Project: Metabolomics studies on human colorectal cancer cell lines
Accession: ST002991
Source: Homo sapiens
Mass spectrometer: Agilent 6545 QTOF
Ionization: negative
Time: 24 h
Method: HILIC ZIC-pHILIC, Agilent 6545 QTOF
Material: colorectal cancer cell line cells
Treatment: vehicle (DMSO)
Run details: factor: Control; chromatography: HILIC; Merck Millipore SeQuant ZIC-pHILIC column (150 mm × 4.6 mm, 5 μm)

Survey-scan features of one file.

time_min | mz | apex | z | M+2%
19.68 | 99.009 | 2.2e4 | - | -
19.69 | 359.117 | 1.4e5 | - | -
19.69 | 359.139 | 7.3e4 | - | -
19.69 | 161.061 | 5.0e4 | 1 | -
19.69 | 283.029 | 1.9e4 | 1 | -
19.69 | 201.038 | 1.4e4 | - | -
20.42 | 61.003 | 1.6e4 | - | -
20.48 | 160.949 | 2.0e4 | - | -
20.55 | 116.959 | 1.2e4 | - | -
20.60 | 236.861 | 1.4e4 | - | -
20.70 | 60.994 | 3.2e4 | - | -
20.75 | 191.019 | 7.8e4 | 1 | -
20.75 | 191.037 | 3.8e4 | - | -
20.75 | 111.009 | 1.5e4 | - | -
21.39 | 259.012 | 1.3e4 | 1 | 10
21.48 | 249.027 | 3.6e5 | - | -
21.67 | 249.994 | 5.2e4 | - | -
21.77 | 579.026 | 1.1e4 | - | -
22.62 | 352.076 | 1.3e4 | - | -
22.81 | 154.947 | 1.1e5 | - | -
22.83 | 136.937 | 3.0e4 | - | -
22.84 | 155.947 | 1.4e4 | - | -
22.93 | 173.957 | 2.2e4 | - | -
22.93 | 173.974 | 1.1e4 | - | -
22.97 | 292.891 | 1.6e4 | - | -
23.24 | 232.924 | 5.9e4 | - | -
23.24 | 232.943 | 2.9e4 | - | -
23.27 | 172.958 | 1.9e5 | - | -
23.27 | 249.992 | 2.9e4 | - | -
23.35 | 172.973 | 9.6e4 | - | -
23.36 | 154.962 | 6.0e4 | - | -
23.41 | 198.954 | 1.3e4 | - | -
23.44 | 136.951 | 1.5e4 | - | -
23.46 | 174.957 | 1.5e4 | - | -
24.01 | 350.861 | 1.2e4 | - | -
24.11 | 272.883 | 6.7e4 | - | -
24.14 | 116.941 | 6.3e4 | - | -
24.20 | 196.906 | 2.3e4 | - | -
24.22 | 176.912 | 2.2e4 | - | -
24.23 | 194.906 | 3.2e5 | - | -
24.23 | 116.928 | 1.3e5 | - | -
24.23 | 273.883 | 1.6e4 | - | -
24.24 | 194.922 | 1.7e5 | 1 | -
24.26 | 195.905 | 5.4e4 | - | -
24.26 | 192.911 | 1.8e4 | - | -
24.28 | 117.928 | 1.5e4 | - | -
24.29 | 176.895 | 4.2e4 | 1 | -
24.29 | 99.926 | 2.2e4 | - | -
24.30 | 196.921 | 1.4e4 | - | -
24.31 | 272.903 | 3.3e4 | 1 | -
24.91 | 435.106 | 1.2e4 | - | -
25.27 | 484.903 | 2.7e4 | - | -
25.29 | 435.106 | 1.3e4 | - | -
25.56 | 328.945 | 1.2e4 | - | -
25.58 | 435.107 | 1.3e4 | - | -
25.71 | 249.975 | 1.1e4 | - | -
25.85 | 435.106 | 1.3e4 | - | -
25.87 | 328.924 | 2.4e4 | - | -
25.87 | 328.945 | 1.2e4 | 1 | -
26.06 | 191.019 | 1.3e4 | - | -
26.14 | 435.106 | 1.5e4 | - | -
26.40 | 484.904 | 5.0e4 | - | -
26.51 | 484.902 | 5.1e4 | - | -
26.60 | 388.912 | 1.3e4 | - | -
26.63 | 588.853 | 1.1e4 | - | -
27.08 | 435.106 | 2.0e4 | - | -
27.11 | 486.878 | 2.4e4 | - | -
27.20 | 388.890 | 2.6e4 | 1 | -
27.24 | 466.868 | 1.4e4 | - | -
27.25 | 408.902 | 4.6e4 | - | -
27.32 | 407.903 | 5.3e4 | - | -
27.36 | 484.903 | 5.7e4 | - | -
27.38 | 484.879 | 1.1e5 | 1 | -
27.39 | 406.901 | 2.7e5 | - | -
27.39 | 252.034 | 1.7e4 | - | -
27.40 | 406.923 | 1.4e5 | - | -
27.40 | 486.901 | 1.3e4 | - | -
27.42 | 435.106 | 1.9e4 | 1 | -
27.44 | 252.014 | 3.2e4 | - | -
27.44 | 562.857 | 3.0e4 | - | -
27.60 | 435.083 | 3.8e4 | - | -
27.70 | 435.106 | 1.9e4 | - | -
27.76 | 411.111 | 1.2e4 | - | -
27.87 | 237.124 | 5.0e4 | - | -
27.88 | 237.143 | 2.5e4 | - | -
27.91 | 411.089 | 2.4e4 | - | -
27.91 | 411.111 | 1.2e4 | - | -
27.98 | 239.139 | 1.9e4 | - | -
28.13 | 292.911 | 1.2e4 | - | -
28.33 | 136.951 | 1.7e4 | - | -
28.45 | 154.962 | 7.0e4 | - | -
28.46 | 155.947 | 1.6e4 | - | -
28.51 | 154.947 | 1.3e5 | - | -
28.51 | 173.974 | 1.3e4 | - | -
28.55 | 172.958 | 2.5e5 | - | -
28.56 | 173.957 | 2.7e4 | - | -
28.56 | 156.946 | 1.2e4 | - | -
28.57 | 172.973 | 1.2e5 | - | -
28.58 | 174.958 | 1.8e4 | - | -
28.71 | 194.905 | 1.1e5 | - | -
28.71 | 188.035 | 6.8e4 | 1 | -
28.71 | 144.045 | 6.7e4 | 1 | -
28.71 | 194.922 | 5.4e4 | 1 | 11
28.71 | 188.051 | 3.4e4 | - | -
28.71 | 170.996 | 2.2e4 | - | -
28.71 | 435.104 | 1.8e4 | - | -
28.71 | 116.929 | 1.8e4 | 1 | -
28.71 | 195.905 | 1.7e4 | - | -
28.71 | 293.175 | 1.4e4 | - | -
28.71 | 176.895 | 1.3e4 | - | -
28.72 | 406.900 | 7.1e4 | 1 | 17
28.72 | 484.878 | 5.1e4 | 1 | 21
28.72 | 272.882 | 3.7e4 | 1 | 54
28.72 | 406.923 | 3.6e4 | - | -
28.72 | 144.060 | 3.1e4 | - | -
28.72 | 230.986 | 2.2e4 | - | -
28.72 | 223.170 | 1.9e4 | 1 | -
28.72 | 272.902 | 1.9e4 | - | -
28.72 | 288.974 | 1.8e4 | - | -
28.72 | 238.978 | 1.8e4 | - | -
28.72 | 130.992 | 1.4e4 | - | -
28.72 | 267.159 | 1.3e4 | - | -
28.72 | 180.989 | 1.2e4 | - | -
28.72 | 196.905 | 1.1e4 | - | -
28.73 | 337.918 | 3.2e4 | - | -
28.73 | 562.857 | 2.3e4 | 1 | 31
28.73 | 338.916 | 2.0e4 | - | -
28.73 | 280.982 | 1.1e4 | - | -
28.74 | 94.981 | 3.4e5 | - | -
28.74 | 336.898 | 2.7e5 | 1 | 15
28.74 | 474.841 | 2.3e5 | 1 | 23
28.74 | 396.863 | 2.3e5 | 1 | 21
28.74 | 94.993 | 1.8e5 | - | -
28.74 | 336.920 | 1.4e5 | - | -
28.74 | 414.876 | 1.3e5 | - | -
28.74 | 474.865 | 1.3e5 | 1 | -
28.74 | 396.885 | 1.2e5 | - | -
28.74 | 518.850 | 9.6e4 | 1 | 26
28.74 | 335.900 | 6.8e4 | - | -
28.74 | 76.970 | 6.5e4 | - | -
28.74 | 578.817 | 6.1e4 | 1 | 29
28.74 | 456.830 | 6.1e4 | 1 | 25
28.74 | 395.866 | 5.3e4 | - | -
28.74 | 258.920 | 5.3e4 | 1 | 12
28.74 | 534.809 | 5.1e4 | 1 | 32
28.74 | 596.827 | 5.0e4 | 1 | 32
28.74 | 473.847 | 4.9e4 | - | -
28.74 | 136.937 | 3.6e4 | - | -
28.74 | 415.874 | 3.5e4 | - | -
28.74 | 335.921 | 3.3e4 | - | -
28.74 | 76.981 | 3.2e4 | - | -
28.74 | 413.880 | 3.1e4 | - | -
28.74 | 674.805 | 3.0e4 | 1 | 40
28.74 | 552.819 | 3.0e4 | 1 | 32
28.74 | 456.853 | 3.0e4 | - | -
28.74 | 430.834 | 2.9e4 | 1 | 24
28.74 | 577.819 | 2.8e4 | - | -
28.74 | 416.874 | 2.7e4 | 1 | 12
28.74 | 258.940 | 2.7e4 | - | -
28.74 | 440.893 | 2.6e4 | - | -
28.74 | 412.824 | 2.6e4 | - | -
28.74 | 492.854 | 2.6e4 | 1 | 26
28.74 | 439.874 | 2.6e4 | - | -
28.74 | 395.889 | 2.5e4 | - | -
28.74 | 595.829 | 2.4e4 | - | -
28.74 | 656.793 | 2.2e4 | 1 | 36
28.74 | 570.833 | 2.1e4 | 1 | 32
28.74 | 588.848 | 2.1e4 | 1 | 35
28.74 | 484.902 | 2.1e4 | - | -
28.74 | 352.879 | 2.0e4 | 1 | 21
28.74 | 95.980 | 2.0e4 | - | -
28.74 | 510.867 | 1.8e4 | 1 | 25
28.74 | 96.976 | 1.8e4 | - | -
28.74 | 638.783 | 1.5e4 | 1 | 34
28.74 | 673.807 | 1.4e4 | - | -
28.74 | 666.826 | 1.4e4 | 1 | 39
28.74 | 257.924 | 1.4e4 | - | -
28.74 | 455.834 | 1.3e4 | - | -
28.74 | 380.905 | 1.3e4 | 1 | -
28.74 | 533.812 | 1.2e4 | - | -
28.74 | 274.899 | 1.2e4 | - | -
28.74 | 318.886 | 1.2e4 | - | -
28.74 | 692.817 | 1.2e4 | 1 | 37
28.74 | 490.802 | 1.2e4 | - | -
28.75 | 232.924 | 1.3e5 | - | -
28.75 | 232.943 | 6.7e4 | - | -
28.75 | 440.871 | 5.4e4 | 1 | 21
28.75 | 500.838 | 4.3e4 | 1 | 27
28.75 | 370.868 | 4.2e4 | - | -
28.75 | 517.853 | 4.1e4 | - | -
28.75 | 352.858 | 4.0e4 | 1 | 21
28.75 | 700.800 | 3.2e4 | 1 | 39
28.75 | 198.954 | 2.7e4 | 1 | 10
28.75 | 622.822 | 2.3e4 | 1 | 34
28.75 | 233.924 | 1.9e4 | - | -
28.75 | 699.802 | 1.9e4 | - | -
28.75 | 778.777 | 1.8e4 | 1 | 47
28.75 | 499.841 | 1.8e4 | - | -
28.75 | 682.790 | 1.5e4 | 1 | -
28.75 | 234.923 | 1.5e4 | - | -
